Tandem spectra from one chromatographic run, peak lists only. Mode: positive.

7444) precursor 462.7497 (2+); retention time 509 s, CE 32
LARGE:
74.0602 / 84.0809 / 110.0715 / 140.0702 / 203.1026 / 231.0979 / 417.2856 / 418.2953 / 444.2022 / 462.7454 / 694.4041 / 695.4052
MEDIUM:
84.0451 / 156.0779 / 168.0662 / 334.2407 / 426.2036 / 453.7401

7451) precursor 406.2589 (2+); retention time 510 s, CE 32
LARGE:
72.0808 / 81.0699 / 84.0810 / 99.0807 / 234.1498 / 235.1534 / 297.1841 / 315.2013 / 318.2074 / 335.2387 / 363.2277 / 389.2887 / 461.3035 / 479.3145
MEDIUM:
161.1212 / 213.1299 / 334.2414 / 379.2439

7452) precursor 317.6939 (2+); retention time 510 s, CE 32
LARGE:
145.1024 / 259.1692 / 281.1925 / 299.2016 / 300.2020
MEDIUM:
81.0700 / 84.0813 / 87.0555 / 95.0858 / 99.0806 / 136.0765 / 143.0855 / 157.1009 / 159.1166 / 183.1164 / 197.1349 / 201.1284 / 265.6702

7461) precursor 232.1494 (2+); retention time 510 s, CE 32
LARGE:
55.0546 / 83.0858 / 85.0284 / 114.1026 / 162.1270 / 182.1051 / 183.9126
MEDIUM:
81.0337 / 139.0866 / 143.0710 / 152.0955 / 159.1031 / 182.6079 / 199.9424 / 201.0456 / 217.9534 / 223.1474 / 260.1640

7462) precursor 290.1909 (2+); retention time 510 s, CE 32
LARGE:
84.0809 / 290.1925
MEDIUM:
203.8828 / 218.8684 / 220.8813 / 249.6702 / 258.1856 / 272.1723 / 280.6743 / 281.1815 / 281.6847 / 318.2426 / 336.2554 / 387.2657 / 388.2648 / 432.2898 / 433.2793 / 451.2941

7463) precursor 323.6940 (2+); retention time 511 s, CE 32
LARGE:
72.0809 / 110.0715 / 208.8846 / 218.8696 / 249.1777 / 272.1817 / 295.1837 / 305.1736 / 306.1768 / 308.9311 / 323.6954
MEDIUM:
112.1135 / 190.8742 / 249.6797 / 272.6850 / 295.6894 / 300.6934 / 314.6896

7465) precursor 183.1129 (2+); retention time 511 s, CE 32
LARGE:
72.9376 / 84.9596 / 88.9684 / 89.9397 / 90.9476 / 98.9841 / 102.9481 / 104.9639 / 105.0340 / 122.9303 / 132.9581 / 137.0795 / 150.9682 / 160.1109 / 165.0911 / 166.0579 / 168.9398 / 183.1098

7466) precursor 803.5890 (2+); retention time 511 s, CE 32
LARGE:
120.0809 / 129.1024 / 136.0761 / 245.0774 / 381.1700 / 439.2299 / 460.2770 / 694.3483 / 744.3821 / 744.8848 / 800.4170 / 800.9332 / 919.4587
MEDIUM:
111.0747 / 657.0768 / 694.8452 / 743.8828 / 875.7868

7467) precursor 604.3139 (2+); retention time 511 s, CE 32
LARGE:
86.0966 / 110.0717 / 604.3190
MEDIUM:
84.0446 / 84.0809 / 101.0716 / 120.0811 / 129.1026 / 136.0754 / 141.0673 / 156.0777 / 187.1083 / 201.1249 / 237.1263 / 404.3193 / 446.3080 / 546.8007 / 547.3085

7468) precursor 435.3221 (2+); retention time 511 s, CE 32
LARGE:
81.0701 / 84.0810 / 98.0965 / 99.0807 / 112.1122 / 129.1388 / 215.1439 / 268.2168 / 290.1764 / 299.2011 / 317.2107 / 335.1996 / 390.2668 / 426.3199 / 535.4274
MEDIUM:
417.3040 / 419.3407 / 517.4184

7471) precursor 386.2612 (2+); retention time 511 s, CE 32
LARGE:
54.0924 / 72.0813 / 81.0703 / 84.0813 / 95.0860 / 110.0729 / 288.1970 / 302.6180 / 341.2419 / 348.1830 / 350.2425 / 350.7444 / 359.2476 / 359.7511 / 368.2571
MEDIUM:
57.7205

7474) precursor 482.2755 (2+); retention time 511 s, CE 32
LARGE:
86.0965 / 110.0715 / 201.1239 / 482.2779
MEDIUM:
84.0809 / 88.0396 / 129.1022 / 156.0770 / 426.2778 / 429.6998 / 464.2701 / 466.7195 / 560.3279 / 560.6558 / 560.9940 / 566.3327 / 566.6699 / 566.9972

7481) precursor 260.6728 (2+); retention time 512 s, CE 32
LARGE:
167.9181 / 168.9247 / 183.9130 / 185.9280 / 186.9344 / 203.9384 / 213.9604 / 231.9699
MEDIUM:
76.0399 / 84.0810 / 84.9598 / 196.9209 / 201.0441 / 213.9218 / 227.9768 / 243.1411 / 251.7041 / 417.3191

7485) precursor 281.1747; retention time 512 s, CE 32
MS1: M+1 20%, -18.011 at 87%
LARGE:
67.0544 / 69.0702 / 81.0337 / 81.0700 / 95.0495 / 97.0649 / 111.0441 / 113.0602 / 123.1170 / 125.0603 / 133.1014 / 147.0811 / 151.1121 / 165.1274 / 217.1593 / 235.1692 / 245.1535 / 263.1643

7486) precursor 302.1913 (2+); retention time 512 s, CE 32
LARGE:
256.1858 / 279.1886 / 279.6897 / 302.1922
MEDIUM:
69.0702 / 110.0713 / 139.1112 / 213.1490 / 256.6876 / 270.1838 / 334.2375
SMALL:
222.1567 / 247.1800 / 256.1247 / 257.1910 / 280.1975 / 402.3027 / 443.3031

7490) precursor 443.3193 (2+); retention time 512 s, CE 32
LARGE:
84.0808 / 112.1119 / 425.3119 / 434.3152 / 434.8163
MEDIUM:
70.0651 / 72.0809 / 81.0700 / 110.0715 / 116.0709 / 129.1028 / 129.1385 / 197.1039 / 407.2974 / 407.7895 / 416.3054 / 416.7959 / 425.8106

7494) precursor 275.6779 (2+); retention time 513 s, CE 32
LARGE:
84.0812 / 106.0499 / 260.9021 / 267.1517 / 417.3124
MEDIUM:
55.0543 / 57.2424 / 60.0451 / 64.9537 / 78.8957 / 84.9599 / 84.9880 / 107.0496 / 144.9010 / 234.1499 / 243.1530 / 245.1550 / 266.6768

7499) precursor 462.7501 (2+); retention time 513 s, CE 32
LARGE:
74.0602 / 84.0448 / 84.0807 / 110.0722 / 140.0724 / 203.1036 / 231.0966 / 417.2911 / 418.2949 / 694.4034
MEDIUM:
72.0810 / 101.0715 / 185.0962 / 334.2441 / 440.2324 / 453.7545 / 607.3786 / 695.4175

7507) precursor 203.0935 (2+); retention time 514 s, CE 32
LARGE:
84.9600 / 112.1122 / 129.1390 / 189.0016
MEDIUM:
97.1014 / 108.0154 / 110.9569 / 117.0199 / 125.0968 / 126.0259 / 143.0858 / 157.1015 / 169.0705 / 170.9931 / 175.1131 / 178.0757 / 185.0063 / 185.0970

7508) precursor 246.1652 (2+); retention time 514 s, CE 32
LARGE:
183.9125 / 199.9436 / 213.9590 / 217.9539
MEDIUM:
165.9031 / 167.9176 / 168.9259 / 185.9275 / 201.9231 / 203.9392 / 228.1537 / 231.9699 / 237.1599 / 246.1677
SMALL:
55.9348 / 70.0652 / 114.1027 / 223.1627

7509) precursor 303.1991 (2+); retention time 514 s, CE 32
LARGE:
257.1938 / 280.1965 / 280.6978 / 303.1996
MEDIUM:
110.0714 / 248.1885 / 257.6952
SMALL:
69.0686 / 206.1566 / 214.1559 / 220.1576 / 229.1618 / 234.1893 / 239.1837 / 248.6890 / 281.2017 / 336.2538 / 404.3181

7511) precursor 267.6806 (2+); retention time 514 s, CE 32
LARGE:
56.2192 / 62.0093 / 69.2166 / 71.0856 / 84.0809 / 84.9607 / 90.0558 / 110.0716 / 112.1125 / 136.0612 / 217.0779 / 244.6773 / 275.1756 / 334.2399 / 417.3105 / 418.3080

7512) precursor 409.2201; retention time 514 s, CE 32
LARGE:
409.2247
SMALL:
72.0808 / 84.0445 / 84.0807 / 86.0966 / 91.0551 / 110.0712 / 130.0515 / 147.0820 / 262.1835 / 280.1938 / 337.2579

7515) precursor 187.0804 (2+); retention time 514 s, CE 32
LARGE:
122.9297 / 140.9400 / 144.9970 / 159.9848 / 172.9913
MEDIUM:
80.9448 / 106.9445 / 108.9593 / 109.1018 / 116.9665 / 130.9825 / 131.0864 / 145.1016 / 154.9834 / 159.0135 / 159.1161 / 173.0477 / 205.0136

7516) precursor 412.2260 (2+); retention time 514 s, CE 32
LARGE:
57.6668 / 84.0444 / 84.0804 / 106.0488 / 110.0714 / 124.4220 / 145.0597 / 163.8128 / 171.0789 / 394.2248 / 417.3105

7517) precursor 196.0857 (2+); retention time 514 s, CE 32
LARGE:
105.9349 / 131.9503 / 149.9612
MEDIUM:
71.9293 / 72.9373 / 89.9400 / 117.9349 / 118.9425 / 119.9510 / 123.9460 / 163.9767 / 167.9714
SMALL:
55.9349 / 73.9448 / 90.9478 / 104.9633 / 107.9502 / 135.9447

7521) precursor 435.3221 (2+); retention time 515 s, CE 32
LARGE:
72.0810 / 81.0701 / 84.0807 / 98.0963 / 99.0806 / 112.1123 / 129.1394 / 260.2188 / 290.1772 / 315.1970 / 335.1914 / 390.2679 / 391.2956 / 417.3092 / 426.3171 / 426.8218 / 519.4288
MEDIUM:
299.2042

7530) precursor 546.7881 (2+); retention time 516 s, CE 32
LARGE:
84.0445 / 86.0965 / 110.0717 / 136.0759 / 165.0552 / 182.0816 / 296.1245 / 514.2804
MEDIUM:
84.0810 / 87.0552 / 101.0709 / 228.1354 / 262.0700 / 279.0961 / 386.1978 / 515.2813 / 571.2845 / 684.3677

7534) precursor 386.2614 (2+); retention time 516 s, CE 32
LARGE:
72.0811 / 76.6755 / 81.0705 / 84.0808 / 102.7040 / 110.0712 / 112.1123 / 241.2667 / 332.2252 / 341.2336 / 350.2403 / 350.7440 / 359.2450 / 359.7508 / 368.2507 / 403.2964 / 738.8728

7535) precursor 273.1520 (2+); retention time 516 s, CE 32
LARGE:
202.9115 / 218.8685 / 220.8821 / 258.9008
MEDIUM:
84.0443 / 110.0714 / 156.0766 / 198.6375 / 202.8733 / 211.0635 / 219.8721 / 221.6399 / 230.9063 / 233.1595 / 240.8903 / 263.6045 / 399.2969 / 417.3069

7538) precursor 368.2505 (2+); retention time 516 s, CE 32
LARGE:
190.0868 / 268.1179 / 304.1909 / 332.1805 / 350.1905
MEDIUM:
72.0806 / 99.0791 / 148.0753 / 204.1033 / 205.7966 / 218.0824 / 250.1088 / 276.1979 / 286.1788 / 302.1758 / 322.2026 / 359.2446 / 403.2914

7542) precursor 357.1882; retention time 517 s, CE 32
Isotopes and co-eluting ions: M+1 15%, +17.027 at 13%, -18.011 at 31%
LARGE:
357.1897
SMALL:
84.0812 / 110.0715 / 279.7135 / 286.8588

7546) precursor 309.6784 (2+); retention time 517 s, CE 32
LARGE:
84.0446 / 110.0715 / 156.0770 / 176.0822 / 221.1032 / 249.0983 / 267.1087 / 291.6678 / 292.1625 / 299.2008 / 317.2117
MEDIUM:
220.1199 / 248.1149 / 266.1256 / 281.1887 / 300.2025 / 300.6743 / 583.3141

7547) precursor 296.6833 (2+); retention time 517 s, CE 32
LARGE:
84.0445 / 130.0501 / 299.0614 / 417.3124
MEDIUM:
84.0805 / 102.0546 / 148.0604 / 200.1532 / 233.1599 / 265.0193 / 273.6819 / 279.1707 / 281.0512 / 283.0286 / 334.2368 / 336.2539 / 418.3124 / 419.3232

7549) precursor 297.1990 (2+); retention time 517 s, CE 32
LARGE:
84.0445 / 130.0500 / 299.0617 / 417.3124
MEDIUM:
84.0809 / 102.0554 / 148.0613 / 233.1604 / 265.0225 / 279.1710 / 281.0506 / 283.0304 / 300.0615 / 334.2361 / 336.2530 / 418.3113 / 419.3261 / 464.3492

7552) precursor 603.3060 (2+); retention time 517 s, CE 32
LARGE:
110.0715 / 603.3096
MEDIUM:
84.0446 / 84.0809 / 86.0964 / 129.1024 / 136.0751 / 156.0766 / 187.1084 / 201.1238 / 237.1245 / 444.2846 / 536.7845 / 545.7935 / 546.2968
SMALL:
550.7843 / 559.7879 / 594.3090

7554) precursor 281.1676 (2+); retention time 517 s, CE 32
LARGE:
110.0716 / 156.0765 / 227.1128 / 272.1635 / 299.0622 / 299.1989
MEDIUM:
210.0886 / 238.9527 / 245.1547 / 253.8794 / 263.1607 / 264.6230 / 265.0225 / 272.6678 / 283.0290 / 300.2049 / 317.2116 / 472.2802

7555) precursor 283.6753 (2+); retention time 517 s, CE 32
LARGE:
84.0448 / 84.9590 / 85.0285 / 130.0500 / 252.1592 / 275.1631 / 301.0598 / 391.2921 / 392.2826 / 437.3004
MEDIUM:
89.0594 / 151.4331 / 255.8839 / 267.1085 / 269.8925 / 275.6635 / 283.6786 / 438.2962

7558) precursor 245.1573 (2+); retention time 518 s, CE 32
LARGE:
81.0700 / 113.0349 / 183.9126 / 199.9441 / 213.9595 / 214.1515 / 217.9530 / 218.8690 / 236.1620 / 245.1594
MEDIUM:
95.0855 / 114.1024 / 120.0810 / 185.9299 / 201.9233 / 220.8855 / 231.0481 / 231.9690

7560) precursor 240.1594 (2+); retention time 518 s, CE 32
LARGE:
84.0808 / 90.9476 / 104.9639 / 105.0341 / 166.1058 / 181.9167 / 212.9467 / 225.9420 / 225.9975 / 226.0460 / 227.0266 / 229.0017 / 242.0409 / 450.2940
MEDIUM:
161.4791 / 187.1664

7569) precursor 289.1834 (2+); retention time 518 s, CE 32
LARGE:
87.0553 / 227.6568 / 228.1589 / 236.6623
MEDIUM:
99.0077 / 200.1541 / 209.1601 / 213.6598 / 219.1439 / 237.1649 / 240.1487 / 241.6538 / 250.6603 / 259.6645 / 417.3123 / 418.3052 / 463.3160 / 464.3222

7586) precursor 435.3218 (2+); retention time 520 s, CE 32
LARGE:
84.0809 / 112.1121 / 290.1732 / 335.1967 / 390.2633 / 417.1906 / 417.8045 / 426.3174 / 426.8185
MEDIUM:
72.0811 / 98.0966 / 129.1388 / 206.1194 / 299.2036 / 417.3060 / 418.3065 / 427.3156 / 519.4337

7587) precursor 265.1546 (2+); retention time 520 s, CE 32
LARGE:
110.0714 / 156.0770 / 167.0924 / 195.0880 / 213.0981 / 299.2005
MEDIUM:
105.0697 / 122.0712 / 150.0658 / 161.1323 / 178.0605 / 203.1430 / 236.6444 / 265.1552 / 281.1903 / 300.2034 / 317.2106 / 472.2796

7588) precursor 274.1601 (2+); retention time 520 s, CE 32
LARGE:
110.0714 / 156.0770 / 167.0925 / 195.0873 / 213.0979 / 299.2004
MEDIUM:
105.0703 / 122.0710 / 150.0663 / 161.1322 / 178.0618 / 203.1429 / 265.1551 / 265.6661 / 281.1929 / 300.2036 / 317.2108 / 472.2742

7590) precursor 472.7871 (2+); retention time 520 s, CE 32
LARGE:
129.1025 / 187.1443 / 215.1392
MEDIUM:
74.0601 / 84.0809 / 86.0965 / 101.0711 / 142.1228 / 188.1477 / 242.1864 / 243.1348 / 375.2230 / 730.4360
SMALL:
143.1181 / 344.1815 / 488.3079 / 583.3824 / 731.4372

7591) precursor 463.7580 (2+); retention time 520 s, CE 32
LARGE:
74.0602 / 140.0708 / 203.1027 / 231.0974 / 418.2951 / 454.7517 / 696.4197 / 697.4245
MEDIUM:
84.0444 / 84.0808 / 102.0548 / 110.0715 / 156.0765 / 168.0656 / 185.0915 / 334.2373 / 419.3212 / 609.3809

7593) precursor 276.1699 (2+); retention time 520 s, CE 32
LARGE:
60.0447 / 84.0811 / 258.1597 / 267.1649 / 418.2941 / 463.3142
MEDIUM:
95.0858 / 139.1123 / 194.5947 / 208.8840 / 214.1519 / 223.1547 / 236.1646 / 245.1703 / 258.6630 / 266.6703 / 351.2293 / 464.3224

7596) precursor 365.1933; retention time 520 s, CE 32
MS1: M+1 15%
LARGE:
365.1938
MEDIUM:
129.1010 / 218.8690 / 336.9313 / 347.1839
SMALL:
84.0809 / 86.0959 / 112.1125

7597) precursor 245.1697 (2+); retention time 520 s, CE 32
LARGE:
84.0809 / 113.0344 / 183.9124 / 199.9455 / 201.9235 / 213.9595 / 214.1529 / 217.9539 / 218.8665 / 236.1636
MEDIUM:
70.0651 / 81.0700 / 95.0856 / 120.0809 / 139.1119 / 220.8841 / 231.9690 / 351.2293

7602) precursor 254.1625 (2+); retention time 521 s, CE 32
LARGE:
55.0546 / 70.0654 / 83.0852 / 84.9599 / 114.1028 / 120.5451 / 132.0799 / 136.2378 / 139.0875 / 180.1074 / 182.1063 / 186.1042 / 189.1136 / 195.1144 / 195.6131 / 227.0219 / 240.9378

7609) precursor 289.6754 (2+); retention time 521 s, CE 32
LARGE:
87.0554 / 218.6516 / 227.6570 / 228.1587
MEDIUM:
99.0079 / 200.1541 / 210.1388 / 219.1492 / 231.1439 / 236.6619 / 237.1625 / 240.1489 / 241.6548 / 250.6592 / 334.2380 / 417.3105 / 418.3015 / 463.3163

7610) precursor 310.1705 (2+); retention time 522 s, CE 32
LARGE:
84.0449 / 85.0285 / 110.0712 / 156.0772 / 221.1036 / 249.0983 / 267.1086 / 299.2012 / 317.2111
MEDIUM:
81.0703 / 102.0557 / 105.0704 / 176.0829 / 185.0964 / 251.1290 / 281.1933 / 300.2050 / 301.1703

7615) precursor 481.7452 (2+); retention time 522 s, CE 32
LARGE:
110.0719 / 116.0708 / 175.1188 / 182.0457 / 200.0552 / 201.1242 / 464.2610
MEDIUM:
70.0655 / 84.0446 / 84.0807 / 86.0964 / 88.0391 / 129.1026 / 156.0780 / 299.2010 / 436.2777 / 463.2980 / 481.7436

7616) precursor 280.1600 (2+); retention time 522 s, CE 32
LARGE:
60.0445 / 227.6561 / 263.6143 / 271.1551 / 271.6561 / 299.0624 / 417.3081
MEDIUM:
70.0290 / 84.9597 / 88.0386 / 106.0497 / 110.0711 / 130.0483 / 218.6500 / 262.1536 / 264.1162 / 399.3020 / 436.2573

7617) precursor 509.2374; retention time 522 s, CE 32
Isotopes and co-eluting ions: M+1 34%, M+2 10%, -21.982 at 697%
LARGE:
509.2319
MEDIUM:
110.0711 / 159.0261
SMALL:
70.0647 / 72.0807 / 84.0438 / 84.0805 / 86.0959 / 112.1109 / 114.1018 / 129.1017 / 156.0755 / 201.1219 / 290.2111 / 349.2561 / 373.1944 / 465.3328

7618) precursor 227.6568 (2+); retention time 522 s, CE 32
LARGE:
139.0870 / 168.9252 / 185.9280 / 203.9381 / 218.6516 / 227.6571
MEDIUM:
84.0811 / 84.9596 / 85.0284 / 135.5843 / 170.6023 / 183.9121 / 186.9353 / 212.9473 / 213.9613 / 219.1523 / 379.2758 / 397.2849

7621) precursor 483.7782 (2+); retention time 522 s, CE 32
LARGE:
110.0716 / 116.0705 / 175.1195 / 187.1452 / 201.1235 / 465.2953 / 483.7781
MEDIUM:
70.0652 / 84.0808 / 86.0969 / 129.1035 / 133.0990 / 152.0582 / 156.0782 / 200.0557 / 380.2494 / 420.2854 / 561.6668

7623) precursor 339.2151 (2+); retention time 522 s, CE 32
LARGE:
66.6514 / 84.0812 / 89.6886 / 113.3163 / 130.0664 / 156.0773 / 202.8736 / 289.9311 / 321.1837 / 322.9520

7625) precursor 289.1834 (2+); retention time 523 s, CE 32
LARGE:
87.0554 / 218.6520 / 227.6566 / 228.1582
MEDIUM:
99.0075 / 200.1547 / 210.1382 / 219.1490 / 231.1460 / 236.6632 / 237.1625 / 240.1482 / 241.6530 / 250.6602 / 251.1620 / 417.3114 / 418.3053 / 463.3170

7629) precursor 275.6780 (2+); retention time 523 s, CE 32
LARGE:
60.0447 / 418.2960 / 463.3172 / 464.3199
MEDIUM:
84.0807 / 237.1622 / 266.6730 / 275.6792 / 334.2377 / 419.3053 / 503.3152
SMALL:
51.4765 / 192.1400 / 223.1465 / 258.1624 / 260.9015 / 417.3101 / 445.3049

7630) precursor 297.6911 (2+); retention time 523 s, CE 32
LARGE:
84.0445 / 130.0501 / 281.0516 / 283.0299 / 300.0620 / 419.3276
MEDIUM:
84.0807 / 85.0279 / 102.0551 / 148.0609 / 234.1667 / 265.0205 / 282.0525 / 336.2540 / 401.3213 / 402.3037 / 420.3333 / 429.3109

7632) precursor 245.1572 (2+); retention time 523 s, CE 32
LARGE:
114.1030 / 183.9128 / 222.1545 / 236.1536 / 245.1578 / 262.2167
MEDIUM:
70.0654 / 71.0856 / 79.0544 / 83.0491 / 107.0493 / 113.0345 / 125.0966 / 145.0857 / 165.1019 / 189.1122 / 217.9541 / 222.6570

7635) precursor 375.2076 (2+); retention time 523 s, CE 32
LARGE:
375.2083
MEDIUM:
70.0653 / 112.0868 / 365.7137 / 366.2043
SMALL:
71.0491 / 71.0853 / 84.0445 / 84.0802 / 110.0715 / 116.0710 / 129.1015 / 175.1190 / 185.0960 / 262.1323 / 304.1588 / 366.7050 / 593.3011

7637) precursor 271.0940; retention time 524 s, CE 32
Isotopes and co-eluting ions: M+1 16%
LARGE:
256.9064 / 271.0960
MEDIUM:
84.9597 / 131.0857 / 169.1023 / 189.0905 / 200.9168 / 201.0252 / 211.1469 / 225.1644 / 228.9145

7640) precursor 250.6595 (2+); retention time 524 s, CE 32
LARGE:
109.0650 / 188.9686 / 191.0689 / 206.9809 / 218.6519 / 218.9810 / 228.1606 / 236.9919
MEDIUM:
84.9601 / 85.0284 / 95.0858 / 114.1034 / 139.0864 / 191.1025 / 210.1380 / 219.1548 / 227.6566 / 232.0752

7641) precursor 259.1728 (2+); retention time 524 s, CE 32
LARGE:
95.0860 / 114.1027 / 139.1117 / 228.1544 / 237.1600 / 250.1680 / 259.1744 / 276.1966 / 335.2443
MEDIUM:
84.9600 / 93.0703 / 174.1083 / 212.9470 / 213.9602 / 218.8690 / 227.6588 / 244.9271 / 250.6678

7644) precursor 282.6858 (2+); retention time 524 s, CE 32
LARGE:
56.0498 / 74.0601 / 418.2968 / 463.3167 / 464.3199
MEDIUM:
58.0652 / 84.0445 / 237.1610 / 253.8802 / 273.6825 / 282.6837 / 285.0115 / 300.0609 / 334.2353 / 419.3036 / 489.2939
SMALL:
84.0807 / 192.1400

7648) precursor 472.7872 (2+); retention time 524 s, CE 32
LARGE:
84.0809 / 110.0716 / 130.0498 / 187.1442 / 428.2913 / 429.2895 / 454.2769 / 463.3178
MEDIUM:
72.0813 / 81.0701 / 84.0444 / 86.0965 / 88.0398 / 129.1029 / 188.1196 / 202.1332 / 463.8016 / 464.3047

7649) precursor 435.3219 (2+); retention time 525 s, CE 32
LARGE:
84.0808 / 112.1122 / 426.3169 / 426.8171 / 435.3241
MEDIUM:
72.0806 / 81.0696 / 85.0281 / 98.0965 / 129.1388 / 203.2240 / 215.1432 / 255.1575 / 299.1990 / 390.2662 / 417.3170 / 417.8031 / 535.4183

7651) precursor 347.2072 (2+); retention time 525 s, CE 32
LARGE:
74.0602 / 84.0445 / 203.1033 / 347.2079 / 418.2957 / 463.3173 / 592.3594
MEDIUM:
56.0498 / 102.0544 / 140.0707 / 168.0651 / 185.0906 / 231.0999 / 307.6770 / 338.2019 / 464.3209 / 574.3509 / 593.3670

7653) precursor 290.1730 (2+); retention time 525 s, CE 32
LARGE:
114.1030 / 228.1554 / 237.1602 / 250.1679 / 259.1732 / 272.1637 / 281.1684 / 281.6681 / 290.1753
MEDIUM:
70.0665 / 139.1112 / 145.0889 / 200.1279 / 237.6671 / 239.1240 / 250.6719 / 272.6638 / 335.2498

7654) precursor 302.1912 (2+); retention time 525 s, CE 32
LARGE:
256.1859 / 279.1886 / 279.6903 / 302.1918
MEDIUM:
110.0717 / 247.1812 / 256.0990 / 256.6871 / 270.1850
SMALL:
83.0593 / 109.0638 / 213.1510 / 228.1541 / 247.6823 / 270.6841 / 278.6766 / 293.1848 / 402.3055

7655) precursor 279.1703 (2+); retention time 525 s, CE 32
LARGE:
279.1714
MEDIUM:
96.0681 / 149.0234 / 159.0835 / 166.0923 / 263.1046 / 270.1657 / 270.6670
SMALL:
84.0448 / 124.0876 / 137.0460 / 158.5793 / 165.0843 / 170.0925 / 222.1157 / 241.1280 / 256.1862 / 261.1609

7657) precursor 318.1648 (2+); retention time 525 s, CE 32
LARGE:
202.8741 / 613.3350 / 614.3505
MEDIUM:
58.3855 / 60.8483 / 64.3412 / 78.5850 / 79.2457 / 84.0812 / 85.0288 / 108.9762 / 218.8678 / 220.8839 / 229.1446 / 322.9565 / 613.7422

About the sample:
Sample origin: Homo sapiens
Mass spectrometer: Thermo Q Exactive HF-X Orbitrap
Clinical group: low semen quality
Material: seminal plasma
Birth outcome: Live birth
This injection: seminal quality: LSQ; chromatography: Reversed phase; Acquity UPLC HSS T3 C18 (100 x 2.1mm, 1.8um)
Data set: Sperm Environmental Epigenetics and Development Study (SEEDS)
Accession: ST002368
